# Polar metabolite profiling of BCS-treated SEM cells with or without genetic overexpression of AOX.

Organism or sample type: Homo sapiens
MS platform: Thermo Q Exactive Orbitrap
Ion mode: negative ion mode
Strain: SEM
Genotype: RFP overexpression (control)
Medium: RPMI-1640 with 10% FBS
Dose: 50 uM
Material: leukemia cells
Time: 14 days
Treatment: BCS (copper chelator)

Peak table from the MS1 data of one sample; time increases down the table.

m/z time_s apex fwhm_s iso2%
378.988 193 3.8e5 14 -
149.000 193 2.8e5 15 -
148.985 193 9.6e4 12 -
118.030 193 6.9e4 9 -
282.252 193 5.6e4 44 -
178.984 195 5.5e5 40 -
128.035 195 1.5e5 81 -
186.114 196 3.2e5 24 -
148.988 196 3.2e5 14 -
151.040 196 2.3e5 24 -
480.891 196 2.1e5 18 -
148.946 196 1.5e5 12 -
117.056 196 1.2e5 14 -
383.966 196 8.9e4 21 -
130.017 196 8.2e4 6 -
301.995 196 7.1e4 5 -
505.996 196 6.6e4 12 -
125.097 196 6.0e4 9 -
380.010 196 6.0e4 5 -
381.970 198 1.2e6 22 -
396.998 198 1.1e6 28 -
290.979 198 2.0e5 16 -
322.980 198 1.9e5 13 -
73.029 198 1.9e5 57 -
672.909 198 1.7e5 13 -
238.072 198 1.4e5 13 -
348.978 198 1.3e5 14 -
81.046 198 1.3e5 96 -
135.971 198 1.1e5 14 -
184.952 198 1.1e5 7 -
106.995 198 1.0e5 9 -
170.028 198 8.6e4 9 -
463.905 198 6.3e4 10 -
458.857 199 7.1e4 16 -
204.981 199 3.9e5 13 -
170.009 199 3.3e5 16 -
149.000 199 2.5e5 21 -
110.025 199 1.1e5 9 -
574.918 199 1.1e5 4 -
99.045 199 1.0e5 6 -
257.030 199 7.5e4 15 -
225.149 199 6.6e4 3 -
449.921 199 6.6e4 18 -
130.023 199 6.5e4 9 -
117.019 201 4.2e5 83 -
462.900 201 2.7e5 28 -
382.973 201 2.3e5 21 -
167.994 201 1.7e5 13 -
173.082 201 1.1e5 12 -
366.973 202 3.2e5 9 -
450.914 202 6.7e4 10 -
178.929 202 2.0e5 12 -
908.840 202 1.8e5 16 -
153.988 202 1.8e5 15 -
248.080 202 1.3e5 7 -
744.556 202 1.2e5 10 -
100.985 202 7.5e4 29 -
287.997 202 7.1e4 4 -
239.129 202 5.7e4 4 -
461.907 204 6.6e5 29 -
448.920 204 3.7e5 22 -
161.009 204 3.5e5 13 -
148.988 204 2.9e5 13 -
367.971 204 2.7e5 27 -
426.698 204 2.2e5 4 -
159.066 204 1.3e5 13 -
108.994 204 1.3e5 7 -
151.001 204 1.2e5 27 -
199.948 204 1.1e5 6 -
228.205 204 9.6e4 11 -
241.144 204 9.1e4 8 -
83.014 204 8.1e4 6 -
276.982 204 5.6e4 4 -
151.963 205 7.9e5 38 -
552.934 205 4.4e5 10 -
135.030 205 3.8e5 21 -
392.986 205 2.5e5 30 -
298.048 205 1.6e5 10 -
584.909 205 1.6e5 10 -
207.995 205 1.6e5 51 -
71.014 205 1.6e5 12 -
380.010 205 1.5e5 8 -
149.042 205 1.4e5 25 -
220.147 205 1.0e5 6 -
299.044 205 9.8e4 26 -
135.056 205 8.0e4 6 -
458.842 206 9.2e4 21 -
89.024 207 7.7e5 140 -
216.933 207 3.6e5 25 -
185.112 207 1.8e5 90 -
152.971 208 1.1e6 50 -
220.179 208 3.5e5 15 -
398.002 208 2.2e5 30 -
190.970 208 1.9e5 6 -
168.012 208 1.3e5 6 -
95.980 208 1.3e5 6 -
312.172 208 1.1e5 6 -
230.962 208 1.1e5 7 -
244.026 208 8.7e4 10 -
876.869 210 6.7e5 19 33
520.962 210 5.0e5 9 -
120.009 210 4.2e5 75 -
184.968 210 3.0e5 15 -
886.858 210 2.7e5 19 -
404.929 210 1.6e5 20 -
171.066 210 1.4e5 10 -
400.949 210 1.3e5 18 -
185.118 210 1.2e5 12 -
308.960 210 1.1e5 13 -
426.891 211 5.6e5 6 -
379.007 211 2.6e5 21 -
428.873 211 1.0e5 15 -
248.973 211 7.2e5 88 -
186.965 211 3.0e5 10 -
191.020 211 2.1e5 16 -
169.008 211 2.0e5 12 -
127.967 211 1.0e5 10 -
464.991 211 8.4e4 27 -
856.885 213 4.9e5 16 -
153.988 213 4.0e5 9 -
178.929 213 2.1e5 13 -
148.946 213 1.7e5 9 -
521.966 213 1.4e5 6 -
339.961 214 6.1e5 33 -
294.960 214 1.2e6 44 -
127.971 214 5.9e5 24 -
122.002 214 5.2e5 76 -
184.952 214 4.1e5 19 -
220.018 214 4.1e5 17 -
157.962 214 1.8e5 7 -
137.940 214 1.4e5 24 -
200.956 216 5.7e5 22 -
209.003 216 5.5e5 64 -
427.174 216 3.8e5 5 -
291.949 216 2.2e5 10 -
150.986 216 2.2e5 19 -
185.028 216 1.9e5 15 -
845.900 216 1.8e5 7 -
262.987 216 1.8e5 3 -
414.919 216 1.6e5 27 -
168.966 217 4.2e5 28 -
122.994 217 4.1e5 18 -
383.950 217 3.6e5 8 -
426.705 217 3.6e5 9 -
92.014 217 2.8e5 15 -
184.895 217 1.7e5 12 -
426.913 218 1.1e6 22 -
111.009 218 9.2e5 13 -
153.007 218 6.2e5 25 -
106.736 218 3.7e5 24 -
144.959 218 2.8e5 12 -
151.993 218 2.6e5 15 -
231.954 218 1.7e5 4 -
153.039 218 1.6e5 12 -
395.178 220 5.8e5 7 -
844.898 220 6.8e5 15 -
152.983 220 5.7e5 15 -
156.966 220 4.9e5 25 -
261.974 220 2.3e5 7 -
108.994 220 1.9e5 10 -
431.934 221 2.0e5 7 -
101.024 221 9.8e5 13 -
94.996 221 6.5e5 9 -
87.045 221 4.9e5 12 -
106.995 221 4.9e5 10 -
212.965 221 4.4e5 6 -
141.955 221 4.2e5 18 -
295.963 221 2.8e5 4 -
185.960 223 9.8e5 38 -
130.023 223 4.2e5 13 -
139.963 223 4.1e5 22 -
293.953 223 3.4e5 6 -
87.996 223 3.2e5 6 -
134.007 223 2.6e5 6 -
229.969 223 2.1e5 4 -
153.988 224 1.1e6 10 -
257.871 224 9.6e5 8 -
220.179 224 4.9e5 6 -
73.029 224 4.1e5 10 -
114.968 226 1.2e6 28 -
430.929 226 1.2e6 25 -
99.009 226 9.4e5 10 -
122.007 226 8.1e5 6 -
87.996 226 7.1e5 6 -
825.912 226 6.3e5 7 -
340.953 226 6.3e5 38 -
197.480 226 4.8e5 6 -
302.966 226 4.5e5 4 -
230.946 227 1.2e6 29 -
229.954 227 5.1e5 15 -
115.040 227 4.0e5 12 -
307.128 227 2.6e5 6 -
176.984 230 4.7e5 6 -
306.842 230 4.6e5 3 -
233.977 232 5.2e5 6 -
241.974 233 5.4e5 7 -
257.865 234 1.1e6 15 -
416.946 234 4.9e5 22 -
128.964 235 1.1e6 37 -
262.976 235 8.6e5 6 -
